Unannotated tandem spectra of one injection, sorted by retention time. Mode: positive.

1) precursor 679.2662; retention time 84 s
strong (>30%): 337.1030 365.1366
medium (5-30%): 338.1033 339.1098 366.1384
weak (<5%): 105.0348 252.9711 262.9196 308.8770 314.8115 351.0741 367.1423 408.0325 482.5365 490.5742 534.5355 589.5086 638.0435

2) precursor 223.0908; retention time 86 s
strong (>30%): 223.0945
medium (5-30%): 97.1000 97.9648 105.0325 114.0355 136.0603 154.9396 178.0067 180.9346 197.0169 206.1495 208.0754 216.0613
weak (<5%): 89.0525 125.0960 136.9265

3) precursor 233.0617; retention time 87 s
strong (>30%): 105.0332 186.0241 197.0107 209.0714 216.1559 217.0510
medium (5-30%): 109.0996 154.9361 164.0790 176.9365 177.0552 186.9130 210.9457 229.0623

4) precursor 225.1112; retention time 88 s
strong (>30%): 225.1082
medium (5-30%): 89.9753 121.0298 123.0491 130.9872 132.9649 137.0062 142.0514 149.0633 154.9427 159.9677 163.0407 175.9848 189.0668 190.9689 200.9875 204.9344 207.0795

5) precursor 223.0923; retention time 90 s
strong (>30%): 223.0924
medium (5-30%): 89.0597 99.0777 115.8871 122.0823 160.9719 163.1073 171.1012 176.0749 194.0846 199.9992 200.0544 200.1253 201.0404 201.0933 205.0857 208.1540 210.9804

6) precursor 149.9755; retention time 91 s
strong (>30%): 105.0318
medium (5-30%): 98.9920 106.0376 138.9811 140.0243 140.9518 147.9501

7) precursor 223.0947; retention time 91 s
strong (>30%): 223.0951
medium (5-30%): 130.9910 149.0198 152.1666 182.9609 194.9842 197.0071 199.0379 199.0688 212.1478
weak (<5%): 116.9312 145.0593 153.9791

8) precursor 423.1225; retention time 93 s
strong (>30%): 139.0382 165.0536 291.0862
medium (5-30%): 123.0420 137.0567 140.0343 147.0432 180.9939 207.0583 223.0952 249.0471 255.0677 290.0769 292.0879 314.9569 346.9678 376.1480 408.8261

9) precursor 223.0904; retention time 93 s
strong (>30%): 223.0928
medium (5-30%): 140.9816 150.9791 159.9632 165.0751 189.1196 216.9945
weak (<5%): 139.9824 180.9927 212.9317

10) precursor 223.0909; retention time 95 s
strong (>30%): 105.0312 149.0237 166.9860 170.9576 176.9775 179.1082 182.0437 197.0060 200.9678 205.0509 207.1010

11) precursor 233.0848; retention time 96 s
strong (>30%): 105.9803 123.0436 128.0254 168.9975 171.0285 191.0588 197.0163 207.0579 209.0551 215.0200
medium (5-30%): 105.0339 179.0100 203.0679 205.0818 210.9508

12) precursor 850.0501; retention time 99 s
strong (>30%): 808.0011 850.0481
medium (5-30%): 233.0713 272.9810 319.9347 359.0949 365.1345 443.5009 505.9413 541.0264 544.0055 566.5107 583.9852 654.4018 675.9750 688.8326 807.8477 809.0103

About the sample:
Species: Homo sapiens
Mass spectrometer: maXis
Sample: material: feces
Data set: Danone fermentation study
